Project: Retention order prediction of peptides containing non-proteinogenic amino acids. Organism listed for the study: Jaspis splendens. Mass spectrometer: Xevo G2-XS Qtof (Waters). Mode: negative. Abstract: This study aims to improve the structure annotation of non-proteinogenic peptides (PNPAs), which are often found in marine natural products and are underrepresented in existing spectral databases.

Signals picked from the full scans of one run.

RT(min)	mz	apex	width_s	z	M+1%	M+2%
13.87	195.816	2.7e2	1	-	-	-
13.87	101.944	3.0e2	1	-	-	-
13.88	116.927	2.9e2	1	-	-	-
13.88	125.873	3.2e2	1	-	-	-
13.89	207.835	5.1e2	0	-	-	-
13.91	190.927	4.0e2	1	-	-	-
13.91	307.854	3.8e2	1	-	-	-
13.91	116.929	3.8e2	1	-	-	-
13.92	190.930	4.6e2	0	-	-	-
13.93	307.858	3.1e2	1	-	-	-
13.94	235.924	4.5e2	2	-	-	-
13.94	91.007	3.2e2	2	-	-	-
13.94	136.910	3.3e2	1	-	-	-
13.95	217.861	2.8e2	1	-	-	-
13.95	145.934	4.9e2	1	-	-	-
13.95	307.857	3.3e2	1	-	-	-
13.97	235.927	6.5e2	3	-	-	-
13.98	91.008	4.4e2	1	1	11	-
13.98	101.942	3.8e2	1	-	-	-
13.98	145.927	2.9e2	1	-	-	-
13.98	197.807	2.7e2	2	-	-	-
13.98	197.812	3.0e2	1	-	-	-
13.99	307.865	3.4e2	1	-	-	-
13.99	187.940	3.4e2	1	-	-	-
13.99	190.928	4.5e2	3	-	-	-
13.99	116.927	4.3e2	4	-	-	-
14.00	307.858	3.2e2	1	-	-	-
14.00	125.870	3.1e2	2	-	-	-
14.00	102.953	3.6e2	1	-	-	-
14.00	145.927	3.8e2	1	-	-	-
14.01	307.846	2.7e2	1	-	-	-
14.04	235.926	3.8e2	2	-	-	-
14.04	307.854	2.7e2	0	-	-	-
14.05	190.929	3.8e2	1	-	-	-
14.05	102.953	2.7e2	1	-	-	-
14.07	116.929	5.1e2	4	-	-	-
14.08	307.858	4.6e2	1	-	-	-
14.08	190.926	3.7e2	1	-	-	-
14.08	195.810	3.5e2	2	-	-	-
14.09	197.808	4.6e2	2	-	-	-
14.09	125.872	2.8e2	1	-	-	-
14.09	125.876	4.0e2	1	-	-	-
14.10	146.943	5.3e2	1	-	-	-
14.10	207.836	2.8e2	1	-	-	-
14.10	146.935	4.7e2	1	-	-	-
14.10	307.853	3.6e2	1	-	-	-
14.11	145.929	4.7e2	2	-	-	-
14.11	101.942	4.0e2	1	-	-	-
14.11	145.937	5.0e2	1	-	-	-
14.11	125.876	3.8e2	1	-	-	-
14.12	207.847	2.7e2	1	-	-	-
14.13	235.923	4.3e2	1	-	-	-
14.13	197.810	3.0e2	2	-	-	-
14.14	195.814	3.2e2	1	-	-	-
14.15	307.856	2.8e2	5	-	-	-
14.15	207.932	4.1e2	1	-	-	-
14.15	101.940	3.2e2	2	-	-	-
14.16	116.933	4.0e2	1	-	-	-
14.16	307.862	3.4e2	1	1	18	-
14.16	352.856	3.1e2	2	-	-	-
14.16	116.928	5.0e2	1	-	-	-
14.17	125.873	3.1e2	2	-	-	-
14.18	197.812	3.4e2	1	-	-	-
14.18	195.813	2.8e2	2	-	-	-
14.18	190.931	3.6e2	1	-	-	-
14.18	101.940	2.6e2	3	-	-	-
14.19	235.931	6.2e2	1	-	-	-
14.19	197.806	4.3e2	1	-	-	-
14.19	125.879	2.8e2	1	-	-	-
14.19	207.840	2.7e2	1	-	-	-
14.20	102.951	4.3e2	1	-	-	-
14.20	235.921	3.6e2	1	-	-	-
14.21	207.836	2.8e2	1	-	-	-
14.22	197.808	4.6e2	2	-	-	-
14.22	207.931	2.8e2	0	-	-	-
14.22	307.861	3.9e2	1	-	-	-
14.23	195.813	3.0e2	1	-	-	-
14.23	137.011	2.7e2	1	-	-	-
14.23	307.853	2.7e2	3	-	-	-
14.24	116.925	2.8e2	1	-	-	-
14.24	195.812	3.1e2	1	-	-	-
14.24	235.927	5.7e2	2	-	-	-
14.25	197.804	3.3e2	0	-	-	-
14.25	135.904	2.7e2	0	-	-	-
14.25	102.951	4.2e2	1	-	-	-
14.25	145.936	5.7e2	1	-	-	-
14.26	205.845	3.0e2	2	-	-	-
14.27	195.816	3.0e2	2	-	-	-
14.27	125.871	2.8e2	1	-	-	-
14.27	146.940	5.8e2	1	-	-	-
14.27	195.811	2.7e2	3	-	-	-
14.27	116.928	5.3e2	2	-	-	-
14.27	197.812	4.5e2	1	-	-	-
14.27	263.874	2.8e2	1	-	-	-
14.28	190.927	3.1e2	1	-	-	-
14.28	307.853	3.0e2	1	-	-	-
14.29	101.945	3.2e2	0	-	-	-
14.29	190.929	3.8e2	1	-	-	-
14.29	101.940	3.7e2	1	-	-	-
14.30	197.807	4.6e2	1	-	-	-
